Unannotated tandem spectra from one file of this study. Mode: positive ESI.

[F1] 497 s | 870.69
mz = [303.3550, 321.2227, 338.3260, 339.3334, 419.2686, 420.1443, 475.0873, 476.1862, 641.1202, 642.1933, 682.2784, 723.1846]
h = [36, 32, 999, 615, 36, 31, 145, 207, 68, 31, 50, 40]

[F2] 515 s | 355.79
mz = [174.7895, 176.1008, 207.9187, 208.9578, 227.1806, 250.1908, 264.8866, 298.0569, 310.2644, 337.1257, 338.2075]
h = [491, 86, 999, 38, 40, 62, 61, 127, 32, 218, 148]

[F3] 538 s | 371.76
mz = [118.0154, 191.9051, 254.0349, 255.0983]
h = [221, 39, 999, 117]

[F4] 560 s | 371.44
mz = [117.9857, 254.1028, 255.0651]
h = [211, 999, 109]

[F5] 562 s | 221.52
mz = [103.9533, 116.9260, 118.0825, 133.0304, 160.8961, 162.9659, 175.0829, 175.9951, 177.0621, 202.1551, 203.0761, 204.1120, 205.1052]
h = [999, 266, 72, 160, 63, 102, 57, 493, 151, 39, 328, 78, 33]

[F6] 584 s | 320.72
mz = [118.0060, 139.9335, 192.0162, 302.1313, 303.0969, 304.1737, 311.9744]
h = [46, 999, 39, 121, 332, 64, 100]

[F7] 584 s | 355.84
mz = [129.9899, 147.0715, 174.9994, 176.0117, 187.1270, 207.9760, 209.1308, 225.9591, 238.0873, 240.0455, 240.9991, 250.1386, 254.2239, 256.2770, 310.0976, 311.2706, 312.1342, 337.2618, 338.1698, 339.2926, 346.1983, 347.3271]
h = [112, 138, 98, 96, 48, 999, 214, 49, 62, 129, 74, 89, 50, 70, 113, 68, 179, 704, 673, 83, 93, 61]

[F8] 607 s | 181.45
mz = [112.0009, 119.9480, 121.0816, 125.1611, 134.9721, 136.0648, 137.1377, 138.0042, 153.0186, 154.0686, 155.0320, 162.0509, 163.0804, 164.0518, 164.9497]
h = [45, 52, 51, 53, 41, 234, 44, 45, 63, 218, 128, 35, 359, 204, 999]

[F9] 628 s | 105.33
mz = [60.9647, 85.9576, 86.9879, 87.9160]
h = [433, 64, 784, 999]

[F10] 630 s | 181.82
mz = [123.0135, 125.0203, 135.9062, 151.1184, 153.0115, 154.8771, 163.0031, 163.8603, 164.9415]
h = [33, 42, 347, 36, 55, 35, 94, 151, 999]

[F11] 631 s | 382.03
mz = [139.9966, 155.9602, 175.1790, 211.1797, 213.2244, 215.8580, 223.2307, 226.0434, 227.1299, 233.1776, 234.0843, 235.0717, 236.1404, 238.1705, 239.1293, 245.1008, 248.0047, 251.1799, 253.2781, 260.9769, 261.9536, 266.2680, 267.1341, 267.9048, 284.1306, 321.1376, 336.6915, 337.2262, 338.2610, 349.2559, 353.3038, 354.2923, 363.1700, 364.1067, 365.1392, 366.1725]
h = [452, 174, 57, 69, 112, 49, 36, 228, 123, 48, 117, 366, 36, 65, 123, 233, 49, 56, 54, 96, 46, 133, 218, 56, 35, 47, 95, 60, 88, 61, 412, 115, 999, 714, 152, 325]

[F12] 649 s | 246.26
mz = [86.0205, 115.0196, 118.0472, 120.0217, 120.9584, 129.0573, 130.1655, 131.9522, 133.0045, 147.0446, 148.0038, 155.9839, 156.9560, 157.8829, 158.8025, 162.9455, 170.0259, 170.9982, 176.0840, 180.9693, 182.1477, 186.0251, 187.0103, 189.0752, 199.1475, 200.1225, 201.0222, 202.1166, 203.0959, 217.1115, 218.0930, 219.0953, 226.9400, 227.9733, 229.0659, 230.1089]
h = [65, 48, 317, 328, 50, 177, 39, 66, 88, 101, 57, 200, 50, 54, 36, 60, 139, 64, 52, 999, 109, 70, 55, 46, 61, 102, 212, 264, 56, 687, 63, 145, 798, 839, 652, 142]

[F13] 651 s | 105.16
mz = [57.9537, 61.0093, 85.8650]
h = [112, 66, 999]

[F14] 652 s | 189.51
mz = [123.8728, 124.9948, 125.8805, 129.0191, 129.9822, 142.9453, 158.0512, 171.0112, 172.0998]
h = [80, 73, 47, 217, 249, 111, 67, 999, 136]

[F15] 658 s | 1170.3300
mz = [836.8642, 1024.5059, 1025.6311, 1026.4907, 1050.3844, 1051.3937, 1052.3419, 1053.5458, 1078.4438, 1112.3054, 1132.3796, 1133.5167, 1151.3132, 1152.2134, 1153.4547]
h = [31, 194, 180, 130, 876, 999, 958, 170, 46, 65, 134, 124, 114, 251, 47]

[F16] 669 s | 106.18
mz = [60.9740, 64.9588, 87.0526, 87.9610, 89.0312]
h = [160, 394, 52, 999, 127]

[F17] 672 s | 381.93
mz = [140.0426, 190.9647, 225.1376, 226.1261, 227.0442, 234.0451, 238.1096, 239.0446, 244.9045, 253.1844, 254.0963, 266.2223, 285.0437, 289.2264, 309.3196, 310.3200, 333.2212, 336.2343, 338.3438, 352.3788, 353.2831, 354.3678, 363.2808, 364.3254, 365.3698, 366.1720]
h = [116, 46, 41, 235, 113, 37, 69, 36, 69, 75, 81, 48, 41, 38, 49, 46, 41, 81, 104, 455, 336, 57, 999, 458, 227, 214]

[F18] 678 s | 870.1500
mz = [303.3360, 321.3446, 338.2830, 339.2870, 419.1700, 475.0425]
h = [30, 46, 999, 121, 64, 208]

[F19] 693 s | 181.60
mz = [118.8982, 136.0330, 137.1430, 154.0590, 155.1020, 163.0354, 163.8938, 164.9660, 167.1000, 168.0335]
h = [53, 212, 48, 156, 134, 90, 93, 999, 78, 190]

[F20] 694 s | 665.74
mz = [338.1360, 341.1162, 423.2764, 441.1064, 451.3266, 463.0337, 465.2499, 476.2662, 477.2522, 478.1935, 480.1987, 493.1349, 505.1515, 507.2803, 520.2023, 521.2723, 522.2241, 523.1887, 524.2455, 532.2919, 538.1669, 548.2192, 549.3630, 550.3257, 551.3911, 567.3749, 590.3365, 591.3156, 603.3154, 605.2534, 606.3120, 619.2654, 620.2889, 647.2825, 648.2589, 649.4263]
h = [59, 76, 117, 48, 61, 78, 131, 136, 96, 49, 128, 214, 130, 82, 167, 76, 50, 999, 217, 52, 193, 63, 92, 166, 53, 148, 247, 86, 92, 838, 200, 521, 147, 736, 250, 55]

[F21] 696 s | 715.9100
mz = [283.1805, 319.2037, 320.2253, 395.2447, 396.3333, 397.2709, 398.2728, 401.2427, 402.2544, 513.3824, 514.3955, 515.3806, 516.3661, 519.2990, 595.4329, 596.3868, 597.3583, 598.4573, 671.2756, 672.3784, 673.3840, 697.3988]
h = [37, 999, 166, 68, 123, 755, 168, 540, 157, 42, 87, 494, 104, 99, 40, 200, 646, 153, 105, 43, 84, 39]

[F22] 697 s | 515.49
mz = [201.0683, 202.0926, 313.2982, 314.2618, 315.3513, 316.3061, 395.2664, 396.2112, 397.2104, 398.2612]
h = [374, 42, 94, 133, 709, 82, 31, 248, 999, 211]

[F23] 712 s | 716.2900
mz = [283.1378, 319.1943, 320.2016, 321.2627, 384.2212, 395.2409, 396.2889, 397.2159, 398.2834, 401.2125, 402.2834, 513.3627, 514.3452, 515.3480, 516.3900, 519.2708, 520.3837, 595.5089, 596.3823, 597.3757, 598.4258, 599.4146, 671.3368, 672.2686, 673.4436, 697.3997]
h = [35, 999, 252, 59, 38, 67, 96, 659, 105, 491, 123, 32, 122, 511, 138, 113, 31, 52, 216, 797, 178, 43, 112, 106, 91, 38]

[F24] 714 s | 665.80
mz = [381.1898, 423.2674, 436.3068, 463.2044, 465.1705, 476.2208, 477.2137, 478.2003, 480.2265, 493.2014, 505.3396, 507.2923, 520.2812, 521.2737, 522.7307, 523.2334, 524.2696, 525.2722, 532.3609, 538.2871, 539.3925, 549.3340, 550.4736, 567.3447, 590.1200, 591.2972, 603.2775, 605.2178, 606.2485, 607.2905, 619.3769, 620.3144, 621.2134, 647.2660, 648.3489, 649.3546]
h = [49, 102, 56, 45, 130, 91, 93, 127, 138, 152, 81, 71, 133, 49, 50, 999, 178, 108, 63, 164, 59, 68, 111, 160, 254, 123, 65, 619, 222, 51, 430, 126, 48, 833, 215, 65]

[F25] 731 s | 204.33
mz = [86.0398, 99.9056, 112.9745, 114.0190, 125.0242, 125.8920, 139.9288, 142.9049, 144.0518, 158.0062, 160.0761, 175.0726, 184.9598, 186.0470]
h = [41, 225, 178, 56, 128, 101, 42, 610, 32, 62, 31, 46, 999, 213]

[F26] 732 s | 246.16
mz = [85.9847, 99.9468, 118.0815, 120.0033, 129.0685, 147.0495, 155.8446, 157.0245, 158.0537, 169.9344, 175.0206, 180.9839, 182.0863, 185.0902, 186.0351, 200.0893, 201.1201, 202.0826, 217.0053, 218.0419, 219.1924, 227.0930, 228.0141, 229.1577, 230.1533]
h = [48, 48, 66, 309, 108, 36, 206, 48, 67, 78, 47, 999, 121, 46, 50, 63, 79, 43, 478, 58, 54, 505, 347, 299, 54]

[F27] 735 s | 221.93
mz = [103.9671, 104.8513, 116.9775, 117.9815, 175.1535, 176.0787, 177.0831, 198.9091, 203.0608, 204.0522]
h = [999, 51, 37, 51, 32, 49, 95, 45, 240, 137]

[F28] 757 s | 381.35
mz = [140.0461, 190.9656, 197.2283, 217.1792, 226.0545, 232.0617, 233.0580, 234.0416, 235.1046, 238.1202, 239.1299, 240.0871, 252.1596, 264.0038, 265.2372, 266.1612, 267.1916, 283.1252, 283.9355, 284.9845, 291.1853, 314.3521, 320.0934, 321.2718, 335.0976, 336.1553, 338.2084, 349.1747, 350.1191, 352.2890, 353.4030, 362.0889, 363.1319, 364.2039, 365.1704, 366.3728]
h = [98, 127, 114, 139, 164, 169, 143, 116, 150, 162, 141, 187, 131, 92, 158, 146, 282, 234, 96, 127, 122, 89, 133, 179, 94, 225, 209, 228, 127, 560, 226, 810, 999, 667, 324, 106]

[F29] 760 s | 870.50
mz = [322.3302, 338.3120, 339.4020, 419.0912, 420.1451, 475.0919, 476.2410]
h = [36, 999, 445, 60, 35, 175, 156]

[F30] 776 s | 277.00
mz = [118.0884, 119.0140, 156.0144, 156.9936, 157.9374, 158.9277, 160.0313, 258.0966, 259.1603, 260.1765]
h = [153, 37, 93, 110, 922, 999, 103, 55, 302, 72]

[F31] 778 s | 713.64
mz = [283.1887, 303.2495, 319.1717, 320.3013, 395.2522, 396.3022, 401.2243, 402.3564, 503.4667, 513.2855, 514.4527, 519.3590, 564.9826, 566.1633, 571.5555, 573.2749, 595.3039, 596.3105, 669.3555, 670.4193, 671.3592, 695.5224]
h = [44, 31, 999, 112, 699, 144, 637, 95, 43, 619, 155, 53, 113, 61, 65, 74, 789, 173, 587, 225, 478, 39]

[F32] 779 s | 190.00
mz = [59.9188, 126.0306, 128.9890, 129.9631, 143.0510, 158.0790, 171.0219, 172.0255, 173.0517]
h = [92, 46, 196, 251, 122, 42, 999, 134, 48]

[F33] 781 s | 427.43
mz = [155.9935, 174.9521, 177.0585, 206.1094, 232.2305, 233.2187, 250.2208, 257.2254, 289.0851, 318.2193, 377.1653, 380.2362, 381.3403, 382.1504, 394.1777, 395.2973, 396.1745, 398.2055, 399.2871, 408.2955, 409.2312, 410.2547]
h = [41, 278, 110, 37, 103, 51, 47, 68, 40, 56, 37, 249, 86, 36, 412, 142, 48, 45, 43, 999, 523, 201]

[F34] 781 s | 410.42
mz = [175.1064, 176.0838, 218.1261, 228.0831, 229.0793, 230.0507, 243.1035, 256.0790, 269.2479, 281.0850, 282.3322, 284.1943, 295.2773, 342.3373, 343.2639, 344.1754, 349.3298, 350.3787, 363.3185, 364.2850, 365.3051, 366.2489, 367.3547, 377.2427, 378.3070, 381.2202, 382.3362, 391.1976, 392.2729, 393.3250, 394.3556, 395.3927]
h = [115, 217, 44, 147, 81, 64, 56, 108, 96, 44, 62, 64, 39, 149, 235, 37, 99, 211, 32, 165, 500, 290, 42, 999, 254, 657, 204, 486, 446, 73, 464, 60]

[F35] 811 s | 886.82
mz = [302.8635, 319.0402, 517.0181, 606.9021, 698.1329, 738.0381, 739.0627, 740.1401, 767.5455]
h = [61, 428, 270, 164, 84, 82, 999, 62, 34]

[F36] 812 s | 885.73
mz = [318.9086, 516.9601, 680.1429, 700.1818, 713.6364, 739.0406, 767.5710, 794.9091, 853.9506, 867.3756]
h = [112, 373, 209, 31, 36, 999, 461, 34, 66, 114]

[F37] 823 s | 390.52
mz = [118.0705, 119.0433, 140.0154, 210.1194, 220.2670, 230.0848, 242.0396, 242.9057, 269.2759, 270.1276, 271.1741, 272.1109, 273.1376, 275.0422, 277.0520, 332.2255, 345.3612, 346.2296, 353.2727, 358.1822, 359.2189, 371.1991, 372.2664, 373.1593, 375.2726]
h = [437, 49, 163, 297, 79, 103, 52, 46, 82, 51, 170, 999, 654, 907, 47, 93, 73, 52, 64, 63, 71, 401, 578, 246, 196]

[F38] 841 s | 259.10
mz = [139.9315, 140.9088, 141.9311, 181.0983, 214.0985, 222.0515, 240.0830, 241.0479, 242.1430]
h = [999, 902, 84, 37, 68, 32, 81, 141, 34]

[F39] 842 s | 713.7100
mz = [283.1121, 319.1958, 320.1835, 377.2721, 395.2283, 396.3044, 401.2415, 402.3560, 509.2510, 513.3971, 514.2787, 554.0738, 565.0353, 571.5428, 573.3996, 594.3754, 595.3189, 596.4836, 669.3896, 670.3948, 671.4078, 695.1091]
h = [33, 999, 78, 34, 688, 150, 587, 175, 63, 581, 81, 32, 225, 42, 60, 53, 741, 247, 486, 223, 330, 30]

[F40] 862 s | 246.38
mz = [86.0110, 99.9536, 115.9690, 118.0453, 119.9891, 121.0460, 129.0772, 133.0473, 140.0040, 155.9302, 157.1128, 158.1179, 181.0394, 182.1143, 185.1570, 187.1490, 200.0883, 201.1253, 202.0944, 217.0299, 218.1106, 219.1436, 227.0094, 228.0376, 229.0950, 230.1298]
h = [31, 32, 44, 368, 324, 52, 127, 37, 72, 221, 64, 82, 999, 126, 51, 45, 63, 99, 64, 709, 118, 66, 380, 543, 484, 68]

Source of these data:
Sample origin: Streptomyces coelicolor
MS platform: LTQ FT
Preparation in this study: nanoDESI-MS directly from colonies on agar; polar and non-polar extraction solvents; LTQ FT instrument.
Run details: time: day 4; treatment: HYM signaling metabolite; material: colony on agar; method: nanoDESI-MS non-polar
Dataset: Streptomyces coelicolor vs. bacterial signaling molecules
Accession: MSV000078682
